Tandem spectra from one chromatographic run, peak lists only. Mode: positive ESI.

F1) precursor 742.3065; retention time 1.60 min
# Intense (above 33% of base peak)
282.0770; 310.0731; 423.1623
# Moderate (8-33%)
283.0806; 284.0749; 311.0769; 312.0711; 424.1656; 425.1604; 614.2635
# Faint (below 8%)
121.0379; 162.0686; 164.0859; 190.0668; 285.0788; 313.0727; 426.1624; 615.2665; 616.2603

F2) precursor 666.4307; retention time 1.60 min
# Intense (above 33% of base peak)
366.1820; 666.4302
# Moderate (8-33%)
224.1477; 239.0737; 271.1034; 398.2060; 479.2698; 480.2697; 634.4026
# Faint (below 8%)
156.1169; 164.0866; 225.1528; 240.0771; 246.1313; 253.0921; 355.2519; 367.1855; 380.1975; 399.2140; 511.2946; 635.4044; 636.4030

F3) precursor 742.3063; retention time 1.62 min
# Intense (above 33% of base peak)
282.0767; 310.0734; 423.1623
# Moderate (8-33%)
283.0798; 284.0747; 311.0766; 312.0715; 424.1667; 425.1604
# Faint (below 8%)
121.0385; 162.0697; 164.0859; 190.0670; 285.0771; 313.0746; 426.1640; 614.2634; 615.2653; 616.2587

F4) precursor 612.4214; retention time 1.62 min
# Intense (above 33% of base peak)
84.9973; 171.0803; 199.0783; 224.1485; 326.1861
# Moderate (8-33%)
100.0828; 156.1157; 298.1888; 327.1894
# Faint (below 8%)
101.0859; 103.0088; 157.1211; 172.0853; 200.0807; 210.1310; 225.1536; 282.0764; 299.1920; 328.1940; 439.2711

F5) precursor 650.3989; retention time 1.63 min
# Intense (above 33% of base peak)
255.0706; 382.1762; 650.3985
# Moderate (8-33%)
224.1488; 495.2650
# Faint (below 8%)
100.0846; 140.9928; 156.1155; 225.1516; 239.0746; 246.1326; 256.0731; 257.0862; 355.2535; 366.1802; 377.2363; 383.1808; 384.1847; 479.2674; 496.2686; 606.3683; 622.0366

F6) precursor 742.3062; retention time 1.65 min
# Intense (above 33% of base peak)
282.0771; 284.0746; 310.0736; 423.1625
# Moderate (8-33%)
283.0805; 311.0763; 312.0711; 424.1656; 425.1601; 614.2617
# Faint (below 8%)
121.0387; 162.0691; 164.0848; 190.0680; 285.0772; 313.0732; 426.1636; 615.2645; 616.2597

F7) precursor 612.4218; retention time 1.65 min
# Intense (above 33% of base peak)
84.9967; 100.0827; 156.1157; 171.0807; 199.0781; 224.1485; 326.1861
# Moderate (8-33%)
225.1525; 298.1906; 327.1892
# Faint (below 8%)
101.0868; 103.0113; 157.1194; 172.0833; 200.0827; 210.1317; 282.0752; 299.1954; 328.1913; 330.1828

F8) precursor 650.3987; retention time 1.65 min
# Intense (above 33% of base peak)
255.0705; 382.1765; 650.3995
# Moderate (8-33%)
224.1485; 495.2647
# Faint (below 8%)
100.0834; 140.9899; 156.1156; 225.1539; 239.0735; 246.1338; 256.0731; 257.0866; 355.2492; 366.1838; 377.2329; 383.1796; 384.1864; 479.2708; 496.2681; 606.3772; 622.0303

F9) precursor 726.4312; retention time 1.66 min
# Intense (above 33% of base peak)
726.4316
# Moderate (8-33%)
164.0847; 290.1283; 390.2189; 422.2491; 595.3353; 596.3392; 613.3466
# Faint (below 8%)
142.0626; 165.0882; 291.1315; 358.1887; 369.1428; 372.2088; 404.2265; 423.2494; 468.2426; 563.3110; 581.3237; 582.3188; 583.3248; 694.4006

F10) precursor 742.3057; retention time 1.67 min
# Intense (above 33% of base peak)
282.0770; 310.0736; 423.1625
# Moderate (8-33%)
283.0801; 284.0745; 311.0771; 312.0713; 424.1650; 425.1604; 614.2611
# Faint (below 8%)
121.0387; 162.0699; 164.0851; 190.0674; 285.0777; 313.0742; 426.1627; 615.2653; 616.2585

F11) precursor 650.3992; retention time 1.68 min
# Intense (above 33% of base peak)
255.0699; 382.1770; 650.3998
# Moderate (8-33%)
224.1487; 383.1797; 495.2646
# Faint (below 8%)
140.9933; 156.1170; 239.0728; 246.1318; 256.0738; 257.0875; 355.2514; 356.2548; 366.1794; 377.2327; 384.1862; 479.2697; 496.2677; 497.2745; 532.3728; 622.0289

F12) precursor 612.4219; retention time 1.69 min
# Intense (above 33% of base peak)
84.9971; 100.0833; 171.0806; 199.0783; 224.1488; 326.1862
# Moderate (8-33%)
156.1160; 225.1523; 298.1896; 327.1908
# Faint (below 8%)
101.0865; 103.0103; 152.0477; 157.1203; 172.0855; 200.0820; 282.0775; 324.1701; 328.1879; 330.1796; 439.2745; 610.4102

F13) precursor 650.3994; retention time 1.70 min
# Intense (above 33% of base peak)
255.0699; 382.1757; 650.3990
# Moderate (8-33%)
224.1479; 383.1797; 495.2640
# Faint (below 8%)
100.0838; 140.9923; 156.1149; 225.1515; 239.0723; 246.1333; 256.0735; 257.0830; 264.1414; 355.2515; 366.1800; 377.2339; 384.1879; 479.2688; 496.2679

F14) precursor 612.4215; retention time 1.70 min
# Intense (above 33% of base peak)
84.9971; 100.0831; 156.1158; 171.0807; 199.0779; 224.1481; 326.1862
# Moderate (8-33%)
225.1505; 298.1906; 327.1893
# Faint (below 8%)
101.0855; 103.0097; 114.0274; 157.1188; 172.0823; 200.0799; 210.1298; 214.1630; 299.1918; 324.1713; 328.1880; 330.1812

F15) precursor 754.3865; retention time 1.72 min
# Intense (above 33% of base peak)
164.0860; 290.1267; 403.2158
# Moderate (8-33%)
262.1294; 291.1314; 404.2199
# Faint (below 8%)
99.0139; 165.0877; 171.0581; 173.0752; 190.0683; 230.1021; 263.1372; 292.1346; 322.1198; 405.2201; 435.2081; 436.2097; 594.3195; 595.3199

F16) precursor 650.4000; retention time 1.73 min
# Intense (above 33% of base peak)
255.0702; 382.1769; 650.3983
# Moderate (8-33%)
224.1480; 495.2647
# Faint (below 8%)
100.0827; 140.9922; 156.1160; 196.1518; 225.1518; 239.0721; 246.1317; 256.0733; 257.0829; 264.1446; 355.2513; 366.1788; 377.2362; 383.1795; 384.1902; 479.2707; 496.2677

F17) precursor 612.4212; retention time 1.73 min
# Intense (above 33% of base peak)
84.9969; 100.0831; 156.1158; 171.0814; 199.0780; 224.1487; 326.1864
# Moderate (8-33%)
225.1518; 298.1902; 327.1909
# Faint (below 8%)
86.0014; 101.0882; 103.0093; 157.1201; 172.0848; 200.0812; 210.1317; 282.0764; 299.1927; 310.0755; 324.1691; 328.1897

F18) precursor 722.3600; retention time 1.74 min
# Intense (above 33% of base peak)
164.0857; 290.1266
# Moderate (8-33%)
99.0148; 165.0887; 262.1300; 291.1301; 403.2167; 404.2192
# Faint (below 8%)
263.1344

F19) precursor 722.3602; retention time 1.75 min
# Intense (above 33% of base peak)
164.0856; 290.1268
# Moderate (8-33%)
99.0148; 165.0888; 262.1304; 291.1301; 403.2166
# Faint (below 8%)
263.1335; 292.1325; 404.2194

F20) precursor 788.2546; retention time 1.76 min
# Intense (above 33% of base peak)
247.1059; 326.0287; 328.0274; 354.0247; 356.0231; 467.1127; 469.1122
# Moderate (8-33%)
163.0772; 327.0325; 329.0301; 355.0286; 357.0244; 468.1161; 470.1139; 658.2139; 660.2144
# Faint (below 8%)
86.0656; 121.0381; 164.0824; 190.0692; 248.1088; 659.2143

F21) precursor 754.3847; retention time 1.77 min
# Intense (above 33% of base peak)
164.0855; 290.1266; 403.2161
# Moderate (8-33%)
262.1306; 291.1298; 322.1180; 404.2169; 435.2094
# Faint (below 8%)
89.0299; 99.0157; 121.0384; 165.0883; 173.0772; 190.0716; 192.0844; 220.0805; 230.1038; 244.0822; 262.0969; 263.1357; 405.2209; 594.3146

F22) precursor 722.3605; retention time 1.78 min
# Intense (above 33% of base peak)
164.0857; 290.1270
# Moderate (8-33%)
99.0148; 165.0890; 262.1306; 291.1304; 403.2167
# Faint (below 8%)
263.1343; 404.2195

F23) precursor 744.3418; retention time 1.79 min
# Intense (above 33% of base peak)
744.3427
# Moderate (8-33%)
282.0775
# Faint (below 8%)
121.0389; 277.1406; 283.0804; 284.0747; 285.0773; 304.0979; 310.0738; 311.0761; 312.0718; 312.1101; 313.1150; 423.1633; 424.1630; 425.1613; 455.2048; 456.2088; 614.2588; 615.2643; 646.3090

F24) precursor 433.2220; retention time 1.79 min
# Intense (above 33% of base peak)
164.0859; 192.0831
# Moderate (8-33%)
86.0655; 135.0564; 165.0903; 320.1324
# Faint (below 8%)
121.0401; 136.0595; 174.0721; 193.0855; 220.0795; 321.1328

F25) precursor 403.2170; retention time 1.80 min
# Intense (above 33% of base peak)
164.0858
# Moderate (8-33%)
99.0149; 165.0886
# Faint (below 8%)
100.0176; 121.0390; 173.0756; 290.1289

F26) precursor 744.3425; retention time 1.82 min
# Intense (above 33% of base peak)
744.3420
# Faint (below 8%)
277.1397; 282.0766; 284.0744; 310.0732; 312.0748; 312.1108; 313.1117; 381.1498; 423.1615; 424.1625; 425.1635; 455.2054; 456.2095; 608.2507; 646.3046; 741.8352; 742.3342

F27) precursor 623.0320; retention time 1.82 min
# Intense (above 33% of base peak)
540.0043; 623.0317
# Moderate (8-33%)
114.0645; 142.0625; 331.9443; 393.9641; 413.9708; 415.9669; 455.9829; 475.9893; 477.9856; 541.0060; 558.0146
# Faint (below 8%)
164.0856; 289.9315; 351.9520; 353.9478; 457.9784

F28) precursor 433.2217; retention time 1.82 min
# Intense (above 33% of base peak)
164.0856; 192.0833
# Moderate (8-33%)
135.0556; 165.0884; 320.1322
# Faint (below 8%)
86.0652; 136.0595; 149.0610; 193.0875; 220.0827; 289.0873; 321.1363

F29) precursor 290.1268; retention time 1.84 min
# Intense (above 33% of base peak)
99.0149; 164.0857
# Moderate (8-33%)
149.0609; 165.0883
# Faint (below 8%)
100.0188; 132.0559; 133.0649

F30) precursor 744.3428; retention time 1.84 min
# Intense (above 33% of base peak)
744.3426
# Faint (below 8%)
277.1400; 282.0764; 310.0739; 312.1102; 313.1139; 381.1504; 423.1630; 424.1610; 455.2046; 456.2080; 646.3025; 741.3364; 741.8367

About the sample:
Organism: Moorena bouillonii
Acquired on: impact HD
Study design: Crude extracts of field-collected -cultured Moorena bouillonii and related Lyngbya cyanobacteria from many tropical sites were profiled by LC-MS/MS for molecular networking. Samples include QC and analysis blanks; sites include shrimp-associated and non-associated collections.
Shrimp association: shrimp
Setting: Lakshadweep Islands
Material: cyanobacterial biomass
Extract: dichloromethane-methanol (2:1)
Latitude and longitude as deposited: 10.55 N, 72.62 E
Data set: Moorena bouillonii extracts
MassIVE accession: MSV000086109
